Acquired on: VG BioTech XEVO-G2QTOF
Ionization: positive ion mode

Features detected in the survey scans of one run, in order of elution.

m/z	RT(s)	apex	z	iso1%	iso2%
182.961	654	1.7e2	-	-	-
199.172	654	1.6e2	-	-	-
527.426	654	1.5e2	-	-	-
245.228	654	1.3e2	-	-	-
723.464	654	2.5e2	-	-	-
223.990	654	2.4e2	-	-	-
466.412	654	2.3e2	-	-	-
158.115	654	2.2e2	-	-	-
411.215	654	1.9e2	-	-	-
146.983	654	1.8e2	-	-	-
123.117	654	1.5e2	-	-	-
159.118	654	1.4e2	-	-	-
510.434	654	1.4e2	-	-	-
668.613	654	1.4e2	-	-	-
153.128	655	3.9e2	-	-	-
607.254	655	3.2e2	-	-	-
658.499	655	2.7e2	-	-	-
254.149	655	1.9e2	-	-	-
253.211	655	1.8e2	-	-	-
482.386	655	1.5e2	-	-	-
207.157	655	1.3e2	-	-	-
228.202	655	1.3e2	-	-	-
341.208	656	3.1e2	-	-	-
109.101	656	3.0e2	-	-	-
199.205	656	2.9e2	-	-	-
655.388	656	2.9e2	-	-	-
125.059	656	2.6e2	-	-	-
632.400	656	2.4e2	-	-	-
680.439	656	1.9e2	-	-	-
679.454	656	1.7e2	-	-	-
95.085	656	1.6e2	-	-	-
291.192	656	1.6e2	-	-	-
209.150	656	1.2e2	-	-	-
163.112	657	4.1e2	-	-	-
581.400	657	3.7e2	-	-	-
135.078	657	3.1e2	-	-	-
167.105	657	2.7e2	-	-	-
365.241	657	2.5e2	-	-	-
137.130	657	2.2e2	-	-	-
153.125	657	2.1e2	-	-	-
295.224	657	2.0e2	-	-	-
343.229	657	2.0e2	-	-	-
269.247	657	1.8e2	-	-	-
369.243	657	1.7e2	-	-	-
195.122	657	1.4e2	-	-	-
182.986	657	1.3e2	-	-	-
790.593	657	1.3e2	-	-	-
593.405	657	1.2e2	-	-	-
249.147	658	3.1e2	-	-	-
631.395	658	2.6e2	-	-	-
399.242	658	2.2e2	-	-	-
465.381	658	1.8e2	-	-	-
293.210	658	1.7e2	-	-	-
661.405	658	1.7e2	-	-	-
349.202	658	1.6e2	-	-	-
158.153	658	1.5e2	-	-	-
391.268	658	1.4e2	-	-	-
128.104	658	3.6e2	-	-	-
245.114	658	2.6e2	-	-	-
649.402	658	2.4e2	-	-	-
451.292	658	2.2e2	-	-	-
342.212	658	2.0e2	-	-	-
378.324	658	1.6e2	-	-	-
125.096	658	1.5e2	-	-	-
173.128	658	1.4e2	-	-	-
86.079	658	1.4e2	-	-	-
303.197	658	1.4e2	-	-	-
298.247	658	1.3e2	-	-	-
289.180	659	3.8e2	-	-	-
767.488	659	2.4e2	-	-	-
179.070	659	2.2e2	-	-	-
136.020	659	2.1e2	-	-	-
679.423	659	1.7e2	-	-	-
711.365	659	1.4e2	-	-	-
637.259	661	3.7e2	-	-	-
279.238	661	2.6e2	-	-	-
549.170	661	2.6e2	-	-	-
279.162	661	1.8e2	-	-	-
237.155	661	1.8e2	-	-	-
102.074	661	1.8e2	-	-	-
314.191	661	1.5e2	-	-	-
371.161	661	1.4e2	-	-	-
187.127	662	2.6e2	-	-	-
170.097	662	2.3e2	-	-	-
391.291	662	2.2e2	-	-	-
811.507	662	1.5e2	-	-	-
443.217	662	1.4e2	-	-	-
371.255	663	3.5e2	-	-	-
631.411	663	2.8e2	-	-	-
600.408	663	2.4e2	-	-	-
207.164	663	2.4e2	-	-	-
151.097	663	2.2e2	-	-	-
254.147	663	1.8e2	-	-	-
237.218	663	1.7e2	-	-	-
326.376	663	1.5e2	-	-	-
236.142	664	1.8e2	-	-	-
251.178	664	1.8e2	-	-	-
504.298	664	1.7e2	-	-	-
121.065	664	1.6e2	-	-	-
530.319	664	1.6e2	-	-	-
